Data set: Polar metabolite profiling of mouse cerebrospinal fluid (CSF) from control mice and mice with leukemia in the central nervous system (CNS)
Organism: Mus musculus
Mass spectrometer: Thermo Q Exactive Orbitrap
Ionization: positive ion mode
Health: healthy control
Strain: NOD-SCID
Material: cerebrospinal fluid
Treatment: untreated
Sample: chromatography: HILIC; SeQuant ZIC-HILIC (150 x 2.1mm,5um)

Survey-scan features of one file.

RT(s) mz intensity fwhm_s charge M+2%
460 285.057 1.0e6 25 - -
460 227.054 9.4e5 38 - -
460 177.087 6.2e5 46 - -
460 70.065 5.5e5 41 - -
460 155.034 4.4e5 30 - -
460 173.044 4.0e5 30 - -
460 186.064 3.7e5 14 - -
460 317.173 2.6e5 19 - -
462 102.128 2.3e6 317 - -
462 273.107 2.0e6 40 - -
462 106.089 6.7e5 17 - -
462 238.072 4.4e5 18 - -
462 244.092 3.4e5 21 - -
462 276.195 2.4e5 8 - -
464 106.090 7.5e5 21 - -
464 190.084 5.1e5 14 - -
464 189.095 5.0e5 10 - -
464 180.069 4.9e5 13 - -
464 107.083 4.2e5 19 - -
464 426.102 3.5e5 21 - -
465 422.194 2.2e6 40 - -
465 157.133 5.1e5 84 - -
465 390.138 4.1e5 30 - -
465 235.128 3.7e5 27 - -
465 162.103 3.3e5 18 - -
467 168.076 4.3e5 40 - -
467 178.049 4.0e5 18 - -
467 117.138 3.7e5 54 - -
467 304.065 3.4e5 35 - -
467 298.091 3.2e5 8 - -
467 177.066 2.3e5 27 - -
468 333.128 8.1e5 116 - -
468 200.103 6.8e5 19 - -
468 253.110 4.6e5 64 - -
468 224.112 3.9e5 21 - -
468 283.128 2.9e5 13 - -
470 143.034 2.4e6 19 - -
470 217.154 8.0e5 21 - -
470 123.040 6.1e5 65 - -
470 293.105 6.1e5 29 - -
470 208.092 5.8e5 16 - -
470 208.060 5.4e5 106 - -
470 201.050 5.2e5 29 - -
470 423.198 4.8e5 33 - -
470 403.084 3.9e5 25 - -
470 303.089 3.8e5 14 - -
470 203.055 3.4e5 27 - -
470 242.113 2.9e5 11 - -
470 336.091 2.7e5 13 - -
472 126.102 1.4e6 19 - -
472 246.108 1.3e6 18 - -
472 162.105 1.0e6 16 - -
472 89.034 8.8e5 16 - -
472 160.133 7.8e5 19 - -
472 285.071 7.3e5 51 - -
472 163.109 5.2e5 18 - -
472 162.121 3.4e5 10 - -
472 329.133 3.3e5 57 - -
472 240.086 2.1e5 19 - -
472 312.118 2.0e5 14 - -
473 318.117 7.5e5 71 - -
473 162.167 3.0e5 11 - -
475 263.123 8.7e5 67 - -
475 232.129 6.4e5 25 - -
475 129.102 4.1e5 37 - -
476 306.117 1.2e6 76 - -
476 144.102 9.6e5 19 - -
476 144.138 5.5e5 91 - -
476 140.126 4.0e5 146 - -
476 341.154 3.4e5 24 - -
476 260.123 2.8e5 27 - -
478 75.100 2.2e6 141 - -
478 208.045 7.7e5 41 - -
478 194.084 6.8e5 95 - -
478 109.076 4.9e5 40 - -
478 302.134 4.5e5 49 - -
478 172.108 4.0e5 19 - -
478 246.144 3.9e5 24 - -
478 210.097 3.5e5 41 - -
478 240.107 3.0e5 17 - -
478 273.071 2.8e5 16 - -
478 210.087 2.7e5 38 - -
478 348.091 2.6e5 33 - -
480 290.159 4.1e5 16 - -
480 345.092 3.7e5 14 - -
480 154.097 2.9e5 6 - -
480 193.060 2.7e5 29 - -
481 629.008 1.4e6 17 1 -
481 254.065 1.1e6 25 - -
481 273.118 8.7e5 17 - -
481 406.133 5.4e5 60 - -
481 236.055 3.7e5 16 - -
481 121.076 2.3e5 13 - -
483 203.139 1.7e6 22 - -
483 230.027 1.6e6 27 - -
483 130.159 1.1e6 86 - -
483 299.123 8.1e5 29 - -
483 112.075 6.1e5 22 - -
483 135.076 5.9e5 27 - -
483 314.134 5.7e5 38 - -
